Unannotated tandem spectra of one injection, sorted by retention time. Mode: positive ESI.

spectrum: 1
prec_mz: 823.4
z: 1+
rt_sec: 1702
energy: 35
mz: [804.4, 803.4, 780.0, 779.3, 713.8, 660.7, 595.1, 569.3, 554.8, 291.2]
intensity: [15, 24, 12, 100, 12, 17, 11, 9, 10, 9]

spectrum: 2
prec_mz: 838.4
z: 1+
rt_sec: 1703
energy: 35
mz: [822.5, 820.0, 818.6, 806.5, 794.5, 486.1, 479.0, 461.1, 443.2, 411.3]
intensity: [79, 62, 56, 55, 82, 45, 60, 100, 50, 45]

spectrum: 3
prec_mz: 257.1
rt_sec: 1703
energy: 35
mz: [257.1, 240.2, 239.2, 229.2, 215.2, 211.2, 201.2, 171.2, 147.1, 137.1]
intensity: [100, 13, 74, 15, 17, 15, 13, 13, 32, 51]

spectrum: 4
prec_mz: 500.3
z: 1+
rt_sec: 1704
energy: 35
mz: [483.0, 465.1, 426.8, 409.0, 393.1, 391.0, 375.0, 325.0, 307.0, 289.0]
intensity: [26, 70, 65, 100, 16, 15, 22, 51, 95, 18]

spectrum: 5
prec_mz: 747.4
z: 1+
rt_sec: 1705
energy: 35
mz: [729.1, 701.2, 683.3, 655.4, 467.3, 439.3, 421.4, 395.3, 393.3, 375.4]
intensity: [26, 100, 16, 47, 31, 84, 63, 21, 56, 27]

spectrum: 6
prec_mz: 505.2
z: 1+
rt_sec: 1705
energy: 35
mz: [447.3, 417.2, 374.1, 373.4, 345.2, 330.2, 272.1, 254.1, 213.2, 185.0]
intensity: [100, 51, 73, 24, 29, 10, 33, 15, 51, 11]

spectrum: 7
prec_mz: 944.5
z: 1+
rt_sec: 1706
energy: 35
mz: [926.0, 747.1, 733.3, 729.2, 701.2, 687.1, 669.1, 503.2, 457.3, 439.2]
intensity: [20, 100, 23, 19, 22, 18, 18, 30, 96, 22]

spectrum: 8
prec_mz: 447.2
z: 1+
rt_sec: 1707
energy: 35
mz: [389.2, 359.2, 345.3, 316.1, 315.3, 297.9, 287.1, 272.2, 214.1, 213.2]
intensity: [100, 40, 21, 48, 24, 5, 37, 9, 47, 26]

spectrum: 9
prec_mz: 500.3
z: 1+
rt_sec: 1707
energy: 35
mz: [482.9, 482.2, 465.1, 427.0, 409.0, 391.0, 375.0, 324.8, 307.0, 289.0]
intensity: [31, 16, 57, 40, 90, 14, 22, 42, 100, 18]

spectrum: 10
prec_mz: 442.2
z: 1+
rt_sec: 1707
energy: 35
mz: [370.1, 369.0, 352.0, 350.9, 318.0, 277.0, 275.8, 250.0, 249.0, 248.0]
intensity: [50, 36, 100, 43, 24, 40, 53, 54, 68, 34]

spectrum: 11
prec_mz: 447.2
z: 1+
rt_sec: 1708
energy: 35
mz: [389.3, 359.2, 345.3, 316.1, 315.3, 298.1, 287.1, 271.9, 214.1, 213.2]
intensity: [100, 44, 23, 57, 23, 5, 43, 11, 52, 28]

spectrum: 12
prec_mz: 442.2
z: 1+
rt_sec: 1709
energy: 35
mz: [425.5, 370.0, 352.0, 351.1, 318.0, 276.1, 250.0, 249.1, 248.2, 247.0]
intensity: [28, 34, 100, 50, 26, 38, 49, 56, 25, 24]

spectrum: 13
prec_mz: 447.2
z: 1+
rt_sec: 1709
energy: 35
mz: [390.2, 389.2, 360.2, 346.2, 317.1, 316.2, 288.1, 287.1, 215.1, 214.1]
intensity: [100, 22, 32, 21, 32, 42, 26, 23, 23, 45]

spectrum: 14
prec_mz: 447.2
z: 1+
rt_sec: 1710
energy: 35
mz: [389.3, 359.2, 345.3, 316.1, 315.4, 298.1, 287.2, 272.0, 214.1, 213.3]
intensity: [100, 41, 24, 48, 32, 4, 40, 10, 48, 26]

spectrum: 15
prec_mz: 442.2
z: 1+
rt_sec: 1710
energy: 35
mz: [370.0, 368.9, 352.0, 351.2, 318.0, 276.1, 250.0, 249.1, 248.4, 247.1]
intensity: [51, 31, 100, 45, 32, 33, 35, 30, 27, 24]

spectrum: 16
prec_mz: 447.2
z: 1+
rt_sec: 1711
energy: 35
mz: [390.2, 360.2, 346.3, 317.0, 316.1, 288.1, 287.1, 215.1, 214.0, 213.2]
intensity: [100, 36, 21, 42, 36, 24, 25, 21, 43, 17]

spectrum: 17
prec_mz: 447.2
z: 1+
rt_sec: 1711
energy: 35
mz: [389.2, 359.2, 345.4, 316.0, 315.3, 298.0, 287.1, 272.0, 214.1, 213.2]
intensity: [100, 38, 20, 56, 24, 5, 38, 7, 49, 26]

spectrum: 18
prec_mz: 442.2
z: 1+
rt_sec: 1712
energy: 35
mz: [370.1, 369.2, 352.0, 351.0, 317.1, 277.1, 276.1, 250.1, 249.2, 247.1]
intensity: [29, 27, 100, 50, 23, 33, 23, 36, 55, 24]

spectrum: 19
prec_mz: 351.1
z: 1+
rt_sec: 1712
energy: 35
mz: [333.1, 307.2, 264.6, 247.0, 231.0, 229.2, 201.0, 147.1, 143.0, 115.0]
intensity: [100, 6, 3, 17, 4, 10, 80, 3, 12, 4]

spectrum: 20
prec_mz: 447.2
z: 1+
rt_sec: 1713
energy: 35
mz: [389.2, 359.2, 345.2, 316.1, 315.4, 298.0, 287.1, 272.1, 214.1, 213.2]
intensity: [100, 42, 22, 45, 28, 5, 33, 9, 49, 26]

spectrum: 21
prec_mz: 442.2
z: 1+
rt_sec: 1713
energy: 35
mz: [370.0, 369.0, 351.9, 350.9, 318.1, 277.0, 276.0, 250.1, 249.1, 248.1]
intensity: [43, 25, 100, 48, 34, 31, 29, 55, 44, 33]

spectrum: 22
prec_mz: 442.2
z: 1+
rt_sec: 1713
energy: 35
mz: [370.9, 356.1, 352.9, 352.1, 351.1, 278.0, 277.2, 251.0, 250.2, 249.1]
intensity: [70, 31, 100, 67, 51, 32, 42, 58, 34, 69]

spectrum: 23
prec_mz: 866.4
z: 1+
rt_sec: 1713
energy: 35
mz: [848.5, 847.0, 845.7, 823.9, 804.6, 704.0, 703.3, 655.3, 640.6]
intensity: [54, 30, 100, 23, 18, 41, 71, 20, 50]

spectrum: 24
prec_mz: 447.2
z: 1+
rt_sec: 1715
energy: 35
mz: [389.3, 359.1, 345.3, 316.0, 315.3, 298.2, 287.1, 271.9, 214.2, 213.2]
intensity: [100, 40, 22, 51, 24, 4, 40, 9, 51, 27]

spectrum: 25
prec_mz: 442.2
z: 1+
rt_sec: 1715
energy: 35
mz: [370.1, 369.3, 352.0, 350.9, 318.0, 277.0, 276.1, 250.1, 249.0, 248.1]
intensity: [45, 25, 100, 52, 35, 29, 45, 48, 65, 24]

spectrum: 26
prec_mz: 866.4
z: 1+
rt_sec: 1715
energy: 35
mz: [848.5, 703.7, 641.4]
intensity: [89, 100, 17]

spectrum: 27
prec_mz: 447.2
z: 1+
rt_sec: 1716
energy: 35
mz: [389.2, 359.2, 345.3, 316.0, 315.3, 298.0, 287.1, 272.0, 214.2, 213.1]
intensity: [100, 44, 24, 60, 23, 6, 40, 10, 56, 22]

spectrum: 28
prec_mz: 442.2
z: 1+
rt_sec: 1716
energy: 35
mz: [370.0, 355.1, 352.0, 351.0, 318.0, 277.0, 276.1, 250.1, 249.0, 248.1]
intensity: [36, 23, 100, 46, 35, 31, 29, 41, 50, 21]

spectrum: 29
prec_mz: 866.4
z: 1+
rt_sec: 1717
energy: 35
mz: [847.4, 806.4, 803.4, 769.6, 708.8, 704.8, 652.3, 598.3, 574.5, 285.3]
intensity: [80, 38, 100, 24, 33, 32, 45, 40, 62, 39]

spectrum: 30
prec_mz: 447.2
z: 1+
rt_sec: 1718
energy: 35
mz: [389.2, 359.1, 345.3, 316.0, 315.3, 298.0, 287.2, 272.2, 214.0, 213.3]
intensity: [100, 40, 23, 51, 23, 6, 41, 7, 46, 28]

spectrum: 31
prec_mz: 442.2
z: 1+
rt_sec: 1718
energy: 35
mz: [425.4, 369.9, 352.0, 351.0, 276.9, 276.1, 250.1, 249.0, 248.2, 247.1]
intensity: [25, 45, 100, 59, 30, 27, 41, 57, 23, 25]

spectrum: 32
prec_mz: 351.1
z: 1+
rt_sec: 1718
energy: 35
mz: [333.1, 315.3, 307.2, 293.2, 264.8, 247.0, 229.2, 201.1, 142.9, 115.1]
intensity: [100, 4, 7, 7, 4, 21, 8, 72, 11, 5]

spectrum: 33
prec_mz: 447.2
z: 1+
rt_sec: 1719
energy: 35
mz: [389.2, 359.2, 345.3, 316.1, 315.3, 298.0, 287.1, 272.1, 214.1, 213.2]
intensity: [100, 39, 24, 48, 25, 5, 37, 9, 50, 25]

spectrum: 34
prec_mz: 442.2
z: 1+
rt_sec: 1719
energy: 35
mz: [370.0, 352.1, 351.0, 318.0, 277.0, 276.0, 250.0, 249.0, 248.1, 247.1]
intensity: [39, 100, 54, 28, 34, 36, 42, 54, 24, 34]

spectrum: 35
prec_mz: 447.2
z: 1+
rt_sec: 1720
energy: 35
mz: [390.3, 389.4, 360.2, 346.3, 317.0, 316.0, 288.1, 287.1, 215.1, 214.0]
intensity: [100, 41, 37, 26, 51, 41, 27, 28, 27, 47]

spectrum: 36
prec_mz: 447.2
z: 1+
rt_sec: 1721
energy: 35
mz: [389.2, 359.2, 345.3, 316.1, 315.4, 298.0, 287.1, 272.0, 214.1, 213.3]
intensity: [100, 43, 21, 49, 27, 5, 39, 11, 44, 28]

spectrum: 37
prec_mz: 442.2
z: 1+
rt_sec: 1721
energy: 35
mz: [370.0, 369.1, 351.9, 351.0, 318.0, 277.0, 275.9, 250.0, 249.0, 248.1]
intensity: [40, 24, 100, 60, 32, 38, 37, 54, 59, 33]

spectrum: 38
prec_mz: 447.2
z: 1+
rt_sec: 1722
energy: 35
mz: [390.3, 389.3, 360.2, 346.3, 317.0, 316.1, 288.1, 287.1, 215.1, 214.1]
intensity: [100, 23, 35, 21, 41, 36, 24, 24, 23, 45]

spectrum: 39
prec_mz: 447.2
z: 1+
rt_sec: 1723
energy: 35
mz: [389.2, 359.2, 345.2, 316.1, 315.4, 298.0, 287.1, 272.1, 214.0, 213.3]
intensity: [100, 38, 22, 47, 28, 5, 42, 8, 45, 30]

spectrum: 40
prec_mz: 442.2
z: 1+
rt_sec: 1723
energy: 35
mz: [425.3, 370.0, 369.2, 351.9, 350.9, 318.1, 277.0, 275.9, 250.1, 249.1]
intensity: [36, 32, 27, 100, 41, 28, 27, 35, 32, 55]

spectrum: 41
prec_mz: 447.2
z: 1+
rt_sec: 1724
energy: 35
mz: [390.3, 389.3, 360.2, 317.0, 316.1, 288.2, 287.1, 215.0, 214.1, 213.3]
intensity: [100, 24, 28, 47, 39, 29, 24, 21, 39, 22]

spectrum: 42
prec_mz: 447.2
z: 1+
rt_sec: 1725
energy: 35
mz: [389.2, 359.2, 345.3, 316.1, 315.3, 298.0, 287.1, 272.2, 214.0, 213.0]
intensity: [100, 33, 18, 43, 27, 4, 33, 6, 40, 18]

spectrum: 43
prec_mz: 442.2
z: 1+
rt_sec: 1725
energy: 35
mz: [425.4, 411.2, 370.1, 352.1, 351.1, 277.0, 275.8, 250.0, 249.0, 248.3]
intensity: [43, 36, 53, 100, 66, 48, 47, 59, 74, 39]

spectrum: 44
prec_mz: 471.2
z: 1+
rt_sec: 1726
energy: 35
mz: [453.2, 452.3, 451.4, 435.3, 427.3, 414.9, 397.0, 380.8, 379.2, 362.9]
intensity: [100, 20, 17, 18, 45, 20, 83, 33, 28, 24]

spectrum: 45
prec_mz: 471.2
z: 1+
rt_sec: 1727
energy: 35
mz: [453.1, 452.4, 435.4, 427.3, 414.8, 396.9, 381.1, 379.1, 363.2, 222.9]
intensity: [100, 16, 15, 20, 13, 85, 26, 37, 24, 25]

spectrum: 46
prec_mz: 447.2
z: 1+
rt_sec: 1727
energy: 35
mz: [389.2, 359.2, 345.4, 316.1, 315.3, 287.1, 272.1, 214.1, 213.0, 183.1]
intensity: [100, 26, 9, 32, 21, 18, 3, 18, 12, 3]

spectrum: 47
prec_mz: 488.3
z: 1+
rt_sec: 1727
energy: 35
mz: [471.0, 470.2, 456.3, 453.0, 452.3, 444.4, 414.6, 396.6, 380.9, 223.0]
intensity: [100, 15, 4, 8, 3, 3, 4, 2, 7, 7]

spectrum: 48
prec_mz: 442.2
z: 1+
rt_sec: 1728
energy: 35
mz: [425.3, 411.2, 399.3, 369.6, 352.0, 351.0, 276.9, 276.1, 250.1, 249.0]
intensity: [63, 100, 24, 36, 48, 24, 21, 17, 26, 31]

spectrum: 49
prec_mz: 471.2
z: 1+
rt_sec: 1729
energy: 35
mz: [453.0, 452.2, 427.4, 414.9, 396.8, 380.9, 379.0, 363.1, 345.1, 222.9]
intensity: [95, 11, 14, 33, 100, 26, 36, 31, 11, 25]

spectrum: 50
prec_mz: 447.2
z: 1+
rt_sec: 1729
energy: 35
mz: [389.2, 359.2, 345.3, 316.0, 315.3, 287.1, 214.0, 213.1, 212.2]
intensity: [100, 22, 5, 30, 18, 8, 5, 7, 3]

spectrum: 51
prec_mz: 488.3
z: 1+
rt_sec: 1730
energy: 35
mz: [471.0, 470.3, 456.1, 452.9, 443.3, 396.9, 381.1, 380.5, 223.0]
intensity: [100, 31, 3, 13, 4, 3, 2, 2, 3]

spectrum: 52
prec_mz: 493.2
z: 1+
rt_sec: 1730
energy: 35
mz: [435.3, 405.2, 391.4, 361.8, 316.0, 289.2, 287.1, 272.2]
intensity: [28, 27, 10, 17, 4, 3, 100, 3]

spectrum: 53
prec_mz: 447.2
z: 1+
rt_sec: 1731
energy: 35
mz: [389.2, 359.2, 345.4, 316.0, 315.3, 287.2, 214.0, 213.0, 127.0]
intensity: [100, 18, 4, 29, 16, 5, 3, 7, 2]

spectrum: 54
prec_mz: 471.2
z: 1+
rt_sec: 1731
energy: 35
mz: [452.9, 435.3, 427.4, 415.1, 396.9, 380.8, 379.2, 363.1, 339.1, 222.9]
intensity: [100, 9, 17, 21, 84, 29, 27, 25, 15, 24]

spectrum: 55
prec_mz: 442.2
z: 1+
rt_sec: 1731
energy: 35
mz: [425.5, 411.2, 399.4, 369.9, 369.0, 352.3, 351.3, 250.0, 249.1, 176.8]
intensity: [60, 100, 13, 20, 12, 25, 18, 12, 18, 23]

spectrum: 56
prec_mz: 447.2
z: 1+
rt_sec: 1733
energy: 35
mz: [389.2, 359.2, 345.3, 316.1, 315.3, 287.1, 214.1, 213.0, 212.4]
intensity: [100, 19, 3, 26, 18, 5, 2, 6, 2]

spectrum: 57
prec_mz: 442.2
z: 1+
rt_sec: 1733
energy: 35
mz: [425.4, 424.6, 411.2, 399.4, 370.0, 369.1, 352.2, 351.1, 177.9, 176.9]
intensity: [100, 25, 90, 39, 41, 34, 59, 32, 28, 40]

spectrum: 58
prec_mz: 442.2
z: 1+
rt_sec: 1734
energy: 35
mz: [426.5, 425.2, 412.2, 371.0, 353.0, 352.3, 350.8, 251.1, 248.9, 176.8]
intensity: [100, 36, 26, 53, 56, 38, 29, 44, 34, 57]

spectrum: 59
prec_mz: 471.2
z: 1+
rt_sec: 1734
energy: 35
mz: [453.4, 452.8, 427.4, 415.0, 397.0, 379.1, 340.1, 339.0, 293.9, 222.9]
intensity: [60, 100, 34, 54, 78, 41, 33, 43, 26, 31]

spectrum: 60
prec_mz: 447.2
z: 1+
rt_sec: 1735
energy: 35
mz: [389.3, 359.2, 345.3, 316.0, 315.4, 287.2, 212.9]
intensity: [100, 19, 3, 28, 19, 5, 9]

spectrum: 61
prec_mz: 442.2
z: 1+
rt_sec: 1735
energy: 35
mz: [425.5, 411.2, 399.2, 369.0, 352.2, 351.1, 250.0, 249.1, 177.8, 176.7]
intensity: [100, 60, 27, 20, 41, 28, 15, 30, 18, 35]

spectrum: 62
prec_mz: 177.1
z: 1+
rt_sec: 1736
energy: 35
mz: [160.1, 159.2, 156.4, 149.2, 136.1, 135.1, 131.1, 121.1, 119.0, 107.1]
intensity: [43, 100, 20, 81, 18, 42, 28, 37, 18, 20]

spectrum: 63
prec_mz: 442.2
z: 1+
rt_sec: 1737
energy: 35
mz: [424.5, 423.0, 369.1, 368.5, 351.0, 317.0, 276.0, 249.0, 177.1, 176.3]
intensity: [54, 9, 56, 16, 100, 10, 8, 46, 75, 26]

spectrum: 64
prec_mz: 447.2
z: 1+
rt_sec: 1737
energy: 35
mz: [389.3, 359.2, 345.3, 316.1, 315.3, 287.2, 214.1, 213.1, 212.4]
intensity: [100, 18, 3, 28, 18, 6, 2, 6, 2]

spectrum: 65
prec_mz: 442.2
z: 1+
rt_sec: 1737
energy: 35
mz: [426.0, 425.1, 411.2, 399.5, 369.3, 352.2, 351.3, 276.4, 250.1, 177.1]
intensity: [32, 100, 60, 28, 50, 42, 29, 20, 19, 20]

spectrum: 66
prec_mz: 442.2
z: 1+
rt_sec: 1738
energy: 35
mz: [427.0, 426.3, 425.4, 370.9, 370.1, 353.0, 351.1, 251.0, 249.0, 177.1]
intensity: [26, 89, 41, 64, 43, 100, 48, 31, 37, 50]

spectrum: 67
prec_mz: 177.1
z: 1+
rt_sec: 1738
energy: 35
mz: [167.8, 160.1, 159.1, 156.0, 149.0, 145.2, 135.1, 133.0, 131.1, 121.1]
intensity: [25, 45, 100, 15, 98, 15, 68, 16, 29, 22]

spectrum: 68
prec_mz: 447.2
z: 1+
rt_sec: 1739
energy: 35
mz: [389.2, 359.3, 345.3, 316.1, 315.3, 297.9, 287.1, 214.1, 213.0, 127.0]
intensity: [100, 21, 5, 30, 18, 2, 7, 6, 9, 2]

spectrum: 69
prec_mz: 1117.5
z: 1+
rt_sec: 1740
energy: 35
mz: [1099.6, 1073.6, 971.5, 825.7, 809.5, 761.2, 613.4, 595.5, 507.3, 455.1]
intensity: [49, 100, 64, 74, 77, 63, 90, 48, 59, 46]

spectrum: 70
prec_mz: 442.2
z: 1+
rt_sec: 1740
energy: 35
mz: [434.3, 425.3, 423.3, 407.3, 370.0, 369.1, 352.0, 350.9, 250.1, 176.8]
intensity: [25, 100, 28, 28, 43, 29, 72, 41, 25, 31]

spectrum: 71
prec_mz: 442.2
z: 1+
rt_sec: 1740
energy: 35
mz: [426.6, 425.7, 424.6, 401.3, 370.9, 353.2, 351.0, 251.0, 249.0, 177.1]
intensity: [69, 64, 35, 81, 100, 82, 47, 65, 55, 35]

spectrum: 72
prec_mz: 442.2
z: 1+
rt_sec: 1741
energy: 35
mz: [424.7, 423.3, 395.3, 369.0, 368.2, 360.2, 351.0, 316.9, 249.0, 177.0]
intensity: [48, 26, 19, 56, 19, 21, 100, 17, 54, 66]

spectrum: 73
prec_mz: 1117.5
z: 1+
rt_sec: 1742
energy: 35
mz: [1096.6, 1073.8, 955.3, 937.1, 809.4, 779.4, 760.6, 743.3, 507.2, 427.2]
intensity: [31, 100, 41, 41, 41, 28, 51, 44, 81, 52]

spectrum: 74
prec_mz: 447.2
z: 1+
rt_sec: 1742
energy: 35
mz: [403.2, 389.2, 359.1, 345.3, 316.0, 315.3, 287.2, 285.1, 214.0, 213.1]
intensity: [6, 100, 22, 6, 36, 19, 10, 19, 9, 9]

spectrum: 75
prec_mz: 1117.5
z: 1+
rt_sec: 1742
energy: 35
mz: [1086.8, 1063.2, 1028.2, 972.7, 780.7, 777.6, 760.6, 614.2, 455.6, 445.4]
intensity: [71, 53, 75, 100, 94, 48, 77, 42, 48, 61]

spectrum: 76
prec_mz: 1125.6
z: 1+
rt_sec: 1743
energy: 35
mz: [1081.6, 1080.6, 1065.5, 1064.8, 1063.5, 1007.5, 949.6, 897.2, 819.4, 378.9]
intensity: [100, 45, 59, 37, 42, 46, 41, 61, 75, 35]

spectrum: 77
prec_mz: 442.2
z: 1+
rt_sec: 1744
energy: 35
mz: [425.2, 424.4, 423.3, 395.3, 368.9, 360.1, 351.0, 276.1, 249.1, 177.0]
intensity: [25, 47, 60, 27, 70, 19, 100, 20, 61, 58]

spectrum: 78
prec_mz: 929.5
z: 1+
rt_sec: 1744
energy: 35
mz: [911.0, 907.7, 885.2, 881.2, 855.8, 842.8, 827.7, 737.5, 586.4, 469.5]
intensity: [100, 34, 28, 25, 28, 28, 36, 33, 32, 26]

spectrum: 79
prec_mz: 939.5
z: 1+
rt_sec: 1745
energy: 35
mz: [921.4, 920.6, 919.6, 895.1, 802.4, 777.3, 683.6, 679.7, 616.6, 587.5]
intensity: [84, 59, 46, 52, 45, 49, 68, 100, 48, 34]

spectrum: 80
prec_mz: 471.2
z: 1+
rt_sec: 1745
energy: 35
mz: [453.5, 452.7, 451.4, 435.2, 429.3, 427.4, 425.1, 415.1, 396.8, 313.3]
intensity: [96, 100, 31, 20, 23, 84, 37, 20, 18, 17]

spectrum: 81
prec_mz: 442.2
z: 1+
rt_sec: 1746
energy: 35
mz: [425.3, 424.4, 423.3, 397.3, 368.8, 351.1, 275.9, 248.9, 247.1, 176.9]
intensity: [42, 78, 53, 20, 91, 100, 25, 73, 26, 70]

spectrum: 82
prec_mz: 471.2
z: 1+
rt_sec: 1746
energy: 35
mz: [462.2, 453.1, 451.3, 447.9, 439.2, 427.2, 425.5, 397.1, 295.3, 223.1]
intensity: [12, 100, 13, 12, 11, 48, 14, 13, 10, 14]

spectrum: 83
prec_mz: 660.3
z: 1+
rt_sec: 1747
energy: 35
mz: [642.3, 641.4, 628.1, 625.1, 571.8, 535.3, 467.3, 449.1, 431.2, 345.2]
intensity: [13, 7, 17, 27, 9, 8, 47, 100, 37, 8]

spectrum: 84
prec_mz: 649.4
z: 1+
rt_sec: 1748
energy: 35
mz: [631.3, 629.4, 617.2, 613.2, 605.5, 604.8, 526.3, 487.4, 476.3, 474.3]
intensity: [60, 26, 100, 11, 41, 10, 22, 10, 16, 12]

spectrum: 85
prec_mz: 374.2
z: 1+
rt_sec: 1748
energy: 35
mz: [358.0, 357.0, 355.3, 338.9, 253.1, 235.1]
intensity: [2, 100, 3, 7, 10, 21]

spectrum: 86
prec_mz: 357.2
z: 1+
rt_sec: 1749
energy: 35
mz: [339.2, 338.4, 321.2, 253.1, 235.0, 207.2, 181.2]
intensity: [20, 5, 3, 33, 100, 3, 2]

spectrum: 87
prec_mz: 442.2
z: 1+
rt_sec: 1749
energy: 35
mz: [424.9, 424.2, 423.3, 369.0, 368.4, 351.1, 276.1, 249.0, 247.1, 176.9]
intensity: [29, 63, 47, 100, 34, 92, 29, 86, 26, 56]

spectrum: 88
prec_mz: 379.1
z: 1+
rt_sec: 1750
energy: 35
mz: [361.3, 360.5, 335.2, 293.2, 291.2, 275.2, 231.2]
intensity: [6, 3, 98, 19, 2, 100, 17]

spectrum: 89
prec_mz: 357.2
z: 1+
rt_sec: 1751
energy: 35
mz: [339.1, 338.3, 321.0, 253.1, 235.0]
intensity: [17, 4, 2, 34, 100]

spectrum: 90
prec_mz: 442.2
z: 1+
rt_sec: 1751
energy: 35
mz: [424.9, 424.3, 423.3, 368.9, 351.1, 317.0, 275.4, 248.9, 247.1, 176.9]
intensity: [57, 56, 30, 100, 47, 15, 19, 43, 24, 64]

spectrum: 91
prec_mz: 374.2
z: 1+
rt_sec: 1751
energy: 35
mz: [357.0, 338.9, 253.1, 235.0]
intensity: [100, 7, 12, 28]

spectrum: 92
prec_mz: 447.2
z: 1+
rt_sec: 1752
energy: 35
mz: [389.2, 359.2, 345.3, 333.2, 316.0, 315.2, 287.1, 214.1, 212.0]
intensity: [100, 18, 8, 4, 15, 13, 3, 3, 33]

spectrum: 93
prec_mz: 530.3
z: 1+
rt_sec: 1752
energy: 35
mz: [498.4, 442.0, 422.9, 311.1, 294.9, 291.3, 277.0, 259.0, 241.1, 233.0]
intensity: [12, 18, 23, 23, 100, 20, 24, 39, 25, 21]

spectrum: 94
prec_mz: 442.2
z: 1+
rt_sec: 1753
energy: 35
mz: [424.6, 423.7, 422.7, 368.9, 368.2, 351.0, 249.0, 247.0, 231.1, 176.8]
intensity: [91, 32, 9, 100, 12, 27, 26, 11, 6, 81]

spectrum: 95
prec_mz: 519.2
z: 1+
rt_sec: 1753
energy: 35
mz: [475.4, 433.4]
intensity: [100, 4]

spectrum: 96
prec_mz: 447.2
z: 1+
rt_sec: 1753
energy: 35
mz: [389.2, 359.2, 345.3, 333.2, 316.0, 315.2, 287.2, 214.2, 212.0]
intensity: [100, 18, 7, 3, 17, 14, 2, 2, 34]

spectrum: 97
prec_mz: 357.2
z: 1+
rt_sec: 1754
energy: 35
mz: [339.3, 338.5, 321.0, 253.1, 235.0, 207.1, 181.2]
intensity: [25, 11, 5, 36, 100, 4, 5]

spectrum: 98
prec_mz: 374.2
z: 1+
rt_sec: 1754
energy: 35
mz: [356.9, 339.0, 253.0, 235.1]
intensity: [100, 8, 10, 28]

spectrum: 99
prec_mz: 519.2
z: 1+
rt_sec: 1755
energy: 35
mz: [476.3, 475.4, 433.4]
intensity: [22, 100, 5]

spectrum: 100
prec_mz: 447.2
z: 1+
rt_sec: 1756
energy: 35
mz: [403.2, 389.3, 359.1, 345.3, 333.2, 316.0, 315.2, 287.1, 214.1, 212.1]
intensity: [3, 100, 16, 8, 4, 16, 15, 2, 2, 33]

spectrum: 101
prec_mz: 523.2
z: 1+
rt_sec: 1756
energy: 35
mz: [505.2, 487.1, 479.5, 478.4, 477.4, 476.3, 371.1, 317.1, 299.1, 275.0]
intensity: [27, 22, 36, 100, 17, 16, 12, 17, 8, 11]

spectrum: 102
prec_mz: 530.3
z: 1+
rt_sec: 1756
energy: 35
mz: [512.4, 498.4, 422.6, 363.8, 311.0, 294.9, 291.1, 259.1, 241.1, 217.0]
intensity: [24, 32, 31, 25, 17, 100, 34, 50, 31, 28]

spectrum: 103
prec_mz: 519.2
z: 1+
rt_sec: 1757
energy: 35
mz: [476.4, 475.4, 433.5]
intensity: [22, 100, 6]

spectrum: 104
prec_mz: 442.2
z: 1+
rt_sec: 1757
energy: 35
mz: [424.7, 423.8, 407.0, 389.0, 371.2, 369.1, 351.1, 248.8, 231.2, 177.0]
intensity: [77, 47, 28, 100, 32, 100, 30, 60, 33, 63]

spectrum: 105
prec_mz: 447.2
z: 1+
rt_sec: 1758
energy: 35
mz: [429.3, 403.4, 389.2, 359.2, 345.3, 316.1, 315.2, 287.2, 214.2, 212.0]
intensity: [4, 17, 100, 17, 10, 20, 19, 4, 5, 36]

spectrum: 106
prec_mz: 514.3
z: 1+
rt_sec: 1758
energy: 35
mz: [496.9, 496.1, 486.2, 482.2, 355.3, 249.1, 173.2]
intensity: [23, 4, 3, 100, 3, 53, 3]

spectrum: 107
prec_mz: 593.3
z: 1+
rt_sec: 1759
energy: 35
mz: [575.4, 574.8, 551.2, 549.3, 547.2, 513.5, 495.4, 345.0, 249.1, 231.1]
intensity: [65, 35, 22, 70, 22, 19, 100, 23, 20, 19]

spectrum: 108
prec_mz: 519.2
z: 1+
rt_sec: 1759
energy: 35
mz: [476.3, 475.4, 433.4]
intensity: [23, 100, 6]

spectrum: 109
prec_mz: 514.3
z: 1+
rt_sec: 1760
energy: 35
mz: [496.9, 482.3, 478.7, 433.3, 355.4, 249.1, 173.0]
intensity: [50, 100, 5, 2, 2, 94, 7]

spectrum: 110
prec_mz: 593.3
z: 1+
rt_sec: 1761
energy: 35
mz: [583.5, 575.4, 573.5, 565.4, 549.3, 531.4, 519.6, 513.4, 507.2, 495.2]
intensity: [32, 95, 22, 22, 100, 28, 16, 39, 17, 93]

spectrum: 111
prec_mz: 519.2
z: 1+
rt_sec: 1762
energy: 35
mz: [476.4, 475.3, 433.4]
intensity: [22, 100, 6]

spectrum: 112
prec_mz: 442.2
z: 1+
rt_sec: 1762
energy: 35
mz: [424.5, 423.7, 407.1, 389.0, 371.2, 368.3, 351.1, 275.5, 249.0, 231.1]
intensity: [37, 20, 28, 100, 25, 27, 49, 22, 59, 34]

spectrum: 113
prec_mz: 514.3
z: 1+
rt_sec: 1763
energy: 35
mz: [496.8, 495.2, 494.1, 486.3, 482.2, 478.6, 470.3, 422.2, 249.1, 172.9]
intensity: [60, 6, 3, 5, 63, 4, 4, 3, 100, 6]

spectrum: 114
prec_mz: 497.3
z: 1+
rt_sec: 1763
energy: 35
mz: [488.3, 487.4, 479.1, 465.2, 453.2, 437.3, 415.9, 335.1, 249.2, 173.2]
intensity: [23, 25, 100, 17, 34, 27, 18, 14, 84, 15]

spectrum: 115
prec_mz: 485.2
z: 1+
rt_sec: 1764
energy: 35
mz: [467.1, 466.4, 429.0, 411.1, 394.9, 377.1, 339.1, 338.4, 320.7, 237.2]
intensity: [41, 25, 55, 28, 23, 20, 100, 33, 21, 24]

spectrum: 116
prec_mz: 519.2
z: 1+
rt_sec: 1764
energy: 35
mz: [475.4, 433.4, 415.3, 313.1]
intensity: [100, 6, 2, 2]

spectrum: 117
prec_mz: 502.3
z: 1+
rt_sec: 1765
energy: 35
mz: [492.6, 485.1, 484.3, 483.4, 482.1, 458.3, 457.5, 428.7, 421.2, 375.3]
intensity: [21, 100, 57, 57, 38, 34, 25, 24, 36, 20]

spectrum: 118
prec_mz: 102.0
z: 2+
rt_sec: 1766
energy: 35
mz: [91.5, 90.7, 85.9, 84.9, 81.8, 75.0, 59.9]
intensity: [2, 47, 16, 3, 88, 6, 100]

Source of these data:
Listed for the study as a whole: Medicago truncatula, blank sample
MS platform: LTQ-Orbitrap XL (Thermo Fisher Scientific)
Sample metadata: tissue: shoot; organism: Medicago truncatula; treatment: 18O-labeled; cultivar: Jemalong A17
Dataset: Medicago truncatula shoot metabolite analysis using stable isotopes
